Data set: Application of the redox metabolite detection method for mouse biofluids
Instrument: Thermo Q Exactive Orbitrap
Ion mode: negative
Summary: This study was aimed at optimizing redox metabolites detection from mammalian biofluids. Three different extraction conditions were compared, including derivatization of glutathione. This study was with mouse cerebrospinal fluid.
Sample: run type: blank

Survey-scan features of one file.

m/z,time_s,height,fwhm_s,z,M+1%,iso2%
226.110,5,1.7e6,2,-,-,-
242.141,5,1.6e6,2,-,-,-
240.126,5,1.5e6,2,-,-,-
269.152,5,1.4e6,2,-,-,-
254.141,5,1.3e6,2,-,-,-
230.141,5,1.3e6,2,-,-,-
255.137,5,1.2e6,2,-,-,-
256.157,5,1.2e6,2,-,-,-
227.130,5,1.2e6,2,-,-,-
241.886,5,1.1e6,2,-,-,-
229.146,5,1.1e6,2,-,-,-
267.137,5,1.0e6,2,-,-,-
253.121,5,1.0e6,2,-,-,-
283.168,5,1.0e6,2,-,-,-
224.094,5,9.7e5,2,-,-,-
268.157,5,9.3e5,2,-,-,-
257.152,5,9.3e5,2,-,-,-
244.121,5,9.2e5,2,-,-,-
229.110,5,9.1e5,2,-,-,-
270.136,5,9.1e5,2,-,-,-
245.141,5,8.5e5,2,-,-,-
284.152,5,8.2e5,2,-,-,-
285.147,5,8.2e5,2,-,-,-
256.121,5,8.1e5,2,-,-,-
243.137,5,8.0e5,2,-,-,-
270.173,5,8.0e5,2,-,-,-
281.152,5,8.0e5,2,-,-,-
322.179,5,7.9e5,2,-,-,-
241.146,5,7.8e5,2,-,-,-
295.168,5,7.8e5,2,-,-,-
297.184,5,7.7e5,2,-,-,-
230.105,5,7.7e5,2,-,-,-
309.184,5,7.3e5,2,-,-,-
239.105,5,7.2e5,2,-,-,-
282.173,5,6.9e5,2,-,-,-
274.168,5,6.8e5,2,-,-,-
243.125,5,6.4e5,2,-,-,-
225.090,5,6.3e5,2,-,-,-
251.105,5,6.2e5,2,-,-,-
287.163,5,6.1e5,2,-,-,-
308.163,5,6.1e5,2,-,-,-
247.157,5,6.1e5,2,-,-,-
238.110,5,5.9e5,2,-,-,-
280.132,5,5.9e5,2,-,-,-
243.162,5,5.8e5,2,-,-,-
294.148,5,5.8e5,2,-,-,-
231.162,5,5.7e5,2,-,-,-
227.094,5,5.5e5,2,-,-,-
285.184,5,5.5e5,2,-,-,-
282.136,5,5.5e5,2,-,-,-
258.173,5,5.4e5,2,-,-,-
325.179,5,5.4e5,2,-,-,-
311.163,5,5.4e5,2,-,-,-
265.121,5,5.4e5,2,-,-,-
306.148,5,5.3e5,2,-,-,-
271.168,5,5.3e5,2,-,-,-
222.079,5,5.3e5,3,-,-,-
255.126,5,5.3e5,2,-,-,-
307.168,5,5.2e5,2,-,-,-
300.183,5,5.2e5,2,-,-,-
282.148,5,5.2e5,2,-,-,-
284.164,5,5.1e5,2,-,-,-
231.137,5,5.1e5,2,-,-,-
298.179,5,5.0e5,2,-,-,-
281.116,5,5.0e5,2,-,-,-
311.199,5,5.0e5,2,-,-,-
225.115,5,5.0e5,2,-,-,-
243.886,5,5.0e5,2,-,-,-
327.194,5,4.9e5,2,-,-,-
350.210,5,4.9e5,2,-,-,-
232.146,5,4.9e5,2,-,-,-
295.132,5,4.8e5,2,-,-,-
270.148,5,4.8e5,2,-,-,-
284.188,5,4.8e5,2,-,-,-
241.110,5,4.8e5,2,-,-,-
298.168,5,4.8e5,2,-,-,-
324.195,5,4.7e5,2,-,-,-
279.137,5,4.7e5,2,-,-,-
325.215,5,4.7e5,2,-,-,-
236.095,5,4.7e5,2,-,-,-
257.116,5,4.6e5,2,-,-,-
293.152,5,4.6e5,2,-,-,-
336.195,5,4.5e5,2,-,-,-
255.162,5,4.4e5,2,-,-,-
252.126,5,4.4e5,2,-,-,-
269.116,5,4.3e5,2,-,-,-
321.184,5,4.3e5,2,-,-,-
271.157,5,4.3e5,2,-,-,-
324.158,5,4.2e5,2,-,-,-
259.132,5,4.2e5,2,-,-,-
266.141,5,4.2e5,2,-,-,-
296.188,5,4.2e5,2,-,-,-
312.158,5,4.2e5,2,-,-,-
323.199,5,4.1e5,2,-,-,-
394.966,6,1.4e6,3,-,-,-
115.076,8,1.4e6,6,-,-,-
115.944,8,9.7e5,9,-,-,-
94.981,9,2.0e6,15,-,-,-
171.139,9,1.4e6,16,-,-,-
129.092,9,7.6e5,16,-,-,-
157.123,11,2.6e6,16,-,-,-
248.973,11,1.6e6,6,-,-,-
121.030,11,1.6e6,10,-,-,-
199.171,11,9.4e5,18,-,-,-
249.150,11,7.1e5,15,-,-,-
227.202,11,5.7e5,14,-,-,-
114.936,11,4.4e5,10,-,-,-
143.108,12,2.9e6,16,-,-,-
219.176,12,2.6e6,25,-,-,-
255.233,12,1.9e6,13,1,19,-
91.022,12,1.6e6,15,-,-,-
281.249,12,9.4e5,13,1,18,1
233.155,12,6.1e5,15,-,-,-
262.145,12,5.2e5,11,-,-,-
283.264,12,5.0e5,12,1,13,-
87.045,15,1.2e6,16,-,-,-
165.041,15,6.5e5,16,-,-,-
115.040,15,4.4e5,25,-,-,-
237.125,17,1.4e7,12,1,13,-
154.087,17,4.8e6,12,-,-,-
116.929,17,3.5e6,16,-,-,-
117.056,17,1.1e6,12,-,-,-
261.150,17,9.0e5,17,-,-,-
102.056,17,7.0e5,12,-,-,-
264.161,17,5.5e5,15,1,16,-
260.129,17,5.4e5,12,1,18,-
235.170,17,5.4e5,15,-,-,-
85.030,18,2.0e6,12,-,-,-
125.929,18,8.5e5,7,-,-,-
177.093,18,5.7e5,22,1,12,-
239.140,20,4.8e6,11,1,13,-
135.953,21,1.1e7,4,-,-,-
237.140,21,4.7e6,2,-,-,-
166.062,21,1.1e6,4,-,-,-
237.117,21,9.4e5,4,1,20,12
239.151,21,8.5e5,3,-,-,-
121.030,23,1.2e6,6,-,-,-
125.930,23,9.9e5,6,-,-,-
237.135,24,1.5e6,6,-,-,-
135.948,24,2.2e7,6,-,-,-
137.943,24,8.8e6,6,1,3,-
102.057,24,6.9e5,9,-,-,-
165.043,24,6.1e5,9,-,-,-
129.093,24,5.7e5,7,-,-,-
167.060,24,4.3e5,9,-,-,-
152.073,24,4.2e5,21,-,-,-
85.030,26,2.0e6,7,-,-,-
94.981,26,1.8e6,7,-,-,-
91.023,26,1.3e6,7,-,-,-
87.046,26,1.1e6,7,-,-,-
170.998,26,5.0e5,21,-,-,-
135.946,27,2.2e7,9,1,3,39
237.127,27,1.4e7,7,1,13,-
166.055,27,7.6e6,21,-,-,-
154.089,27,4.9e6,9,1,9,-
133.946,27,4.9e6,10,-,-,-
116.929,27,3.9e6,9,-,-,-
143.109,27,2.4e6,9,-,-,-
157.125,27,2.3e6,9,-,-,-
169.099,27,1.2e6,21,1,9,-
117.057,27,1.1e6,9,-,-,-
171.140,27,1.1e6,6,-,-,-
139.939,27,1.0e6,6,-,-,-
115.077,27,9.9e5,9,-,-,-
124.945,27,8.9e5,6,-,-,-
194.908,27,6.8e5,6,-,-,-
240.146,27,6.8e5,7,1,13,-
262.147,27,5.5e5,7,-,-,-
134.896,27,5.1e5,6,1,16,33
238.111,27,4.6e5,9,-,-,-
143.917,27,4.2e5,15,-,-,-
337.054,28,4.1e5,10,-,-,-
255.235,29,1.5e6,8,-,-,-
261.152,29,8.6e5,7,-,-,-
111.021,29,4.3e5,21,-,-,-
281.251,30,8.6e5,7,-,-,-
233.157,30,5.2e5,7,-,-,-
227.204,30,4.9e5,7,-,-,-
235.175,30,5.4e5,3,-,-,-
116.936,30,4.8e5,4,-,-,-
237.135,32,1.5e7,4,1,14,-
135.951,32,1.4e7,4,-,-,-
85.033,32,2.0e6,4,-,-,-
255.244,32,1.6e6,4,1,18,-
261.161,32,9.7e5,4,1,16,7
281.261,32,9.2e5,6,1,17,-
260.140,32,6.3e5,6,1,16,-
264.172,32,4.9e5,4,1,15,-
233.165,32,4.8e5,6,1,15,-
238.119,33,4.5e5,4,-,-,-
239.151,33,5.6e6,6,1,13,2
121.033,33,1.1e6,12,-,-,-
115.079,33,9.7e5,19,-,-,-
102.059,33,7.7e5,10,-,-,-
124.947,33,6.8e5,19,-,-,-
249.160,33,6.1e5,4,1,15,7
262.156,33,5.2e5,4,1,14,-
129.095,33,5.1e5,19,-,-,-
227.212,33,5.1e5,4,1,14,-
337.065,33,5.1e5,4,1,19,-
